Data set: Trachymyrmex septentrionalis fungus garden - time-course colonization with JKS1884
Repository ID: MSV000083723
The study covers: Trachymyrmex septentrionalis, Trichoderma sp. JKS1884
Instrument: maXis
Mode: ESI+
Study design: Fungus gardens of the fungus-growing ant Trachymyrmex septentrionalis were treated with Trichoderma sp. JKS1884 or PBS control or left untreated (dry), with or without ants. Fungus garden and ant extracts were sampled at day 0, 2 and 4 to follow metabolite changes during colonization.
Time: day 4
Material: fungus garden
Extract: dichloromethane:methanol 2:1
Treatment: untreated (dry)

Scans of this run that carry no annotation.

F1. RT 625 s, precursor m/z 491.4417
- [129.081,2]
- [133.104,3]
- [149.006,3]
- [201.086,3]
- [206.118,3]
- [233.151,2]
- [355.169,4]
- [362.213,3]
- [489.226,4]
- [491.445,100]

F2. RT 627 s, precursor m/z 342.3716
- [254.282,39]
- [255.285,5]
- [256.296,8]
- [272.295,23]
- [273.301,5]
- [282.316,11]
- [298.326,4]
- [310.345,4]
- [340.393,100]
- [342.372,5]

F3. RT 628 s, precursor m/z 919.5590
- [477.266,20]
- [506.265,25]
- [535.264,23]
- [536.241,18]
- [563.264,35]
- [578.289,65]
- [579.290,21]
- [591.260,21]
- [604.274,18]
- [622.278,47]
- [623.286,17]
- [901.549,35]
- [902.552,25]
- [919.561,100]

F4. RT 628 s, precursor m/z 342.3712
- [128.145,4]
- [184.208,4]
- [240.267,4]
- [254.283,74]
- [255.259,5]
- [255.288,28]
- [256.300,9]
- [272.296,34]
- [273.297,12]
- [282.312,7]
- [300.326,4]
- [310.344,5]
- [312.371,4]
- [340.393,100]

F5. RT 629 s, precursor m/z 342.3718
- [128.143,5]
- [156.176,10]
- [198.221,3]
- [212.239,7]
- [254.283,72]
- [255.283,13]
- [256.302,8]
- [272.295,41]
- [273.296,6]
- [282.313,16]
- [310.350,15]
- [340.334,7]
- [340.395,100]
- [342.370,19]

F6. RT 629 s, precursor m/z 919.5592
- [477.262,22]
- [506.264,21]
- [518.231,25]
- [535.236,24]
- [536.248,28]
- [563.263,33]
- [578.290,78]
- [579.291,27]
- [604.267,21]
- [609.267,22]
- [622.279,74]
- [623.281,34]
- [902.558,30]
- [919.555,100]

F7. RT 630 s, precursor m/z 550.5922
- [148.126,4]
- [267.269,13]
- [268.291,3]
- [270.316,8]
- [282.314,4]
- [284.323,7]
- [296.331,49]
- [297.331,8]
- [298.315,4]
- [300.326,6]
- [503.418,6]
- [534.610,3]
- [548.614,5]
- [550.591,100]

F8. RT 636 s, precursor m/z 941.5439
- [537.218,11]
- [538.227,10]
- [558.222,19]
- [613.240,17]
- [614.231,11]
- [631.272,7]
- [639.259,12]
- [698.274,8]
- [699.276,100]
- [700.282,48]
- [701.282,13]
- [923.536,13]
- [924.531,7]
- [941.534,11]

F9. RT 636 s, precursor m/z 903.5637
- [460.224,21]
- [492.251,24]
- [519.238,29]
- [520.246,86]
- [521.249,32]
- [548.278,17]
- [575.264,13]
- [593.274,13]
- [606.283,80]
- [607.287,31]
- [635.286,14]
- [885.552,13]
- [886.560,23]
- [903.566,100]

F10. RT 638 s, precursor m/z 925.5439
- [527.208,25]
- [539.240,18]
- [541.222,19]
- [542.227,91]
- [543.232,25]
- [551.241,19]
- [555.236,17]
- [597.245,30]
- [627.258,45]
- [628.263,75]
- [629.270,22]
- [907.536,42]
- [908.540,18]
- [925.548,100]

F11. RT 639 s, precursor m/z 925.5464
- [527.205,43]
- [539.235,28]
- [541.220,22]
- [542.227,100]
- [543.233,39]
- [551.240,23]
- [597.250,42]
- [598.249,24]
- [627.261,66]
- [628.263,85]
- [629.271,33]
- [907.541,43]
- [908.545,27]
- [925.550,100]

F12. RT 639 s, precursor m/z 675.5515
- [100.114,1]
- [124.045,1]
- [177.133,1]
- [189.108,1]
- [191.102,2]
- [253.109,1]
- [297.282,3]
- [346.207,1]
- [361.183,1]
- [361.219,1]
- [377.269,1]
- [673.530,2]
- [673.572,2]
- [675.550,100]

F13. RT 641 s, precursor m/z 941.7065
- [335.220,33]
- [461.363,13]
- [541.377,17]
- [611.458,15]
- [684.494,18]
- [701.493,23]
- [702.505,15]
- [713.504,14]
- [765.537,43]
- [766.535,19]
- [835.604,36]
- [836.607,16]
- [853.613,100]
- [854.628,43]

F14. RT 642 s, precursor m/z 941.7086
- [335.217,20]
- [461.368,19]
- [671.493,23]
- [684.487,25]
- [701.498,38]
- [702.513,22]
- [713.505,18]
- [765.536,54]
- [766.531,21]
- [835.612,38]
- [836.611,23]
- [853.617,100]
- [854.620,39]
- [941.701,18]

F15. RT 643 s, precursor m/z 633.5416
- [189.168,4]
- [203.133,3]
- [207.101,3]
- [235.098,4]
- [272.290,3]
- [291.249,4]
- [324.345,3]
- [356.383,4]
- [366.364,4]
- [503.434,3]
- [572.380,3]
- [631.422,5]
- [631.552,7]
- [633.542,100]

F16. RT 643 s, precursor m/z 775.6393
- [177.052,6]
- [184.069,9]
- [229.152,3]
- [277.226,4]
- [306.226,3]
- [309.128,3]
- [313.113,3]
- [352.189,5]
- [451.358,6]
- [480.238,3]
- [533.434,4]
- [635.464,3]
- [773.624,4]
- [775.639,100]

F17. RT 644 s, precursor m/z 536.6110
- [284.330,4]
- [285.335,1]
- [300.325,1]
- [534.596,1]
- [536.611,100]

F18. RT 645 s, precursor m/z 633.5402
- [149.077,5]
- [152.082,6]
- [183.184,5]
- [233.115,4]
- [282.325,5]
- [297.277,10]
- [299.155,4]
- [352.251,5]
- [456.431,5]
- [515.480,6]
- [631.473,5]
- [631.525,12]
- [631.572,6]
- [633.541,100]

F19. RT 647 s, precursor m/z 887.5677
- [148.086,2]
- [283.020,4]
- [459.222,3]
- [515.234,2]
- [516.246,3]
- [533.244,2]
- [575.280,2]
- [592.278,2]
- [593.270,5]
- [810.557,2]
- [827.557,3]
- [828.555,2]
- [869.534,2]
- [887.567,100]

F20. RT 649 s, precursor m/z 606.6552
- [109.068,4]
- [207.105,5]
- [267.270,8]
- [296.328,14]
- [298.306,5]
- [323.337,9]
- [324.336,6]
- [338.378,4]
- [340.388,7]
- [352.391,9]
- [355.379,3]
- [588.628,4]
- [604.536,4]
- [606.654,100]

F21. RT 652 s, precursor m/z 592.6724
- [164.145,1]
- [272.290,1]
- [282.310,1]
- [284.329,2]
- [300.329,1]
- [338.368,1]
- [340.389,1]
- [356.390,2]
- [576.610,1]
- [589.464,1]
- [590.424,1]
- [590.657,6]
- [592.674,100]

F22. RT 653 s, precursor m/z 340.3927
- [112.119,4]
- [143.994,3]
- [156.132,4]
- [165.162,4]
- [172.996,3]
- [187.113,4]
- [214.065,3]
- [256.065,3]
- [340.393,100]

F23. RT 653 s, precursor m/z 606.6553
- [101.072,4]
- [207.022,4]
- [230.079,4]
- [267.274,7]
- [280.265,4]
- [284.295,4]
- [296.325,10]
- [299.283,4]
- [323.331,7]
- [328.344,4]
- [352.394,9]
- [356.384,3]
- [604.678,7]
- [606.653,100]

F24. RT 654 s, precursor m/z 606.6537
- [109.105,4]
- [155.013,4]
- [267.268,5]
- [268.277,3]
- [282.312,3]
- [323.331,4]
- [354.372,4]
- [356.390,3]
- [450.301,3]
- [477.332,3]
- [547.397,5]
- [590.664,4]
- [604.632,5]
- [606.657,100]

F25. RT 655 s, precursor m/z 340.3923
- [115.074,6]
- [141.089,5]
- [233.041,5]
- [254.283,6]
- [340.390,100]

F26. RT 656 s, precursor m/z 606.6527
- [195.065,4]
- [229.039,5]
- [267.261,6]
- [284.335,4]
- [296.329,6]
- [309.307,6]
- [323.331,6]
- [340.385,4]
- [352.386,4]
- [463.302,6]
- [477.296,5]
- [547.395,8]
- [604.521,4]
- [606.653,100]

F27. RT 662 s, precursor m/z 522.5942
- [124.129,4]
- [268.297,9]
- [270.318,5]
- [272.291,7]
- [284.326,5]
- [296.331,5]
- [325.353,4]
- [328.325,4]
- [328.351,6]
- [370.369,4]
- [506.569,6]
- [519.436,5]
- [520.582,7]
- [522.592,100]

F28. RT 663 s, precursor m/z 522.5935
- [207.101,3]
- [212.234,3]
- [223.202,5]
- [256.303,8]
- [268.270,5]
- [268.297,14]
- [270.315,9]
- [284.334,6]
- [296.325,12]
- [323.332,6]
- [328.354,7]
- [356.383,6]
- [520.583,8]
- [522.593,100]

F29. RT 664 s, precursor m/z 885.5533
- [139.074,2]
- [283.020,6]
- [467.239,3]
- [473.228,4]
- [473.431,2]
- [515.250,2]
- [547.252,3]
- [575.268,14]
- [576.260,4]
- [825.531,2]
- [828.559,2]
- [854.481,2]
- [883.641,2]
- [885.554,100]

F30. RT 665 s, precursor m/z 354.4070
- [282.320,3]
- [300.326,18]
- [301.333,2]
- [354.408,100]
